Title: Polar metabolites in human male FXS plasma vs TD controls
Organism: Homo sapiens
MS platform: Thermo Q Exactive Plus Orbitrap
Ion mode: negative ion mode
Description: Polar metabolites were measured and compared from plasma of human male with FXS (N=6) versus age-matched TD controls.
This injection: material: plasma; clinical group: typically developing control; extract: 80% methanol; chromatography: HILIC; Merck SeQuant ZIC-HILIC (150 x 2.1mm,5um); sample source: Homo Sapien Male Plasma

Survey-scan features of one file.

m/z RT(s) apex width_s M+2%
172.991 199 7.3e4 32 -
139.039 199 7.3e4 14 -
141.091 199 7.1e4 13 -
174.961 199 6.8e4 11 -
174.041 199 6.7e4 10 -
202.050 201 5.9e5 13 -
108.032 201 1.4e5 59 -
313.568 201 1.3e5 26 -
117.927 201 1.1e5 62 -
104.024 202 1.4e5 13 -
140.071 202 7.6e4 7 -
141.029 202 7.2e4 9 -
153.066 202 7.0e4 9 -
111.044 202 6.6e4 26 -
220.992 202 1.2e5 11 -
151.050 203 3.6e5 23 -
176.038 203 2.4e5 20 -
220.000 203 2.3e5 11 -
541.266 203 1.8e5 43 -
160.070 203 7.4e4 9 -
313.066 205 3.8e5 26 -
94.982 205 6.9e4 10 -
197.045 205 6.7e4 14 -
627.140 205 2.1e5 29 8
597.129 205 1.5e5 32 -
183.066 206 4.5e5 16 -
220.976 206 3.7e5 10 -
298.061 206 2.1e5 26 -
134.972 208 7.5e4 22 -
139.039 208 6.8e4 6 -
126.055 209 1.0e5 101 -
90.970 209 8.2e4 22 -
139.003 209 8.1e4 17 -
136.990 209 7.9e4 9 -
123.901 209 7.4e4 22 -
150.041 209 7.0e4 6 -
233.012 211 9.5e4 12 -
239.092 212 5.7e5 33 -
355.104 212 8.1e4 46 -
214.073 214 3.6e5 96 -
76.003 214 2.8e5 9 -
239.105 214 2.5e5 19 -
155.035 214 2.3e5 53 -
135.019 214 2.3e5 96 -
224.094 214 1.9e5 6 -
188.093 214 1.8e5 22 -
176.057 214 1.8e5 68 -
172.070 214 1.8e5 6 -
251.105 214 1.7e5 7 -
226.073 214 1.6e5 22 -
218.104 214 1.6e5 6 -
229.084 214 1.6e5 5 -
172.051 214 1.6e5 49 -
218.068 214 1.5e5 20 -
100.998 214 1.4e5 7 -
123.030 214 1.3e5 4 -
121.059 214 1.3e5 22 -
144.019 214 1.2e5 27 -
115.014 214 1.2e5 10 -
137.046 214 1.2e5 7 -
84.027 214 1.2e5 24 -
147.055 214 1.1e5 9 -
189.041 214 1.1e5 29 -
79.029 214 1.0e5 9 -
178.073 214 1.0e5 10 -
186.041 214 1.0e5 12 -
122.054 214 9.9e4 16 -
153.066 214 9.5e4 16 -
95.060 214 9.4e4 16 -
249.089 214 9.4e4 6 -
207.088 214 9.1e4 17 -
139.014 214 8.9e4 17 -
238.084 214 8.7e4 7 -
219.088 214 8.3e4 23 -
125.071 214 8.3e4 6 -
84.044 214 7.9e4 7 -
276.100 214 7.7e4 4 -
253.121 214 7.6e4 33 -
148.070 214 7.5e4 6 -
258.100 214 6.9e4 14 -
73.016 214 6.6e4 6 -
141.029 214 6.4e4 7 -
168.029 215 1.5e5 23 -
154.983 215 7.7e4 16 -
93.044 218 6.1e5 20 -
150.055 218 2.3e5 17 -
256.976 218 7.1e4 9 -
94.992 218 6.5e4 10 -
133.991 219 5.8e5 16 -
227.997 219 9.6e4 12 -
148.039 219 6.6e4 16 -
241.976 221 6.5e4 14 -
177.022 222 4.7e5 20 -
237.033 222 1.5e5 27 -
210.931 222 1.2e5 32 -
106.048 222 9.9e4 24 -
152.001 224 3.9e5 26 -
197.067 225 5.8e5 23 -
345.228 225 1.3e5 32 -
89.036 225 1.0e5 69 -
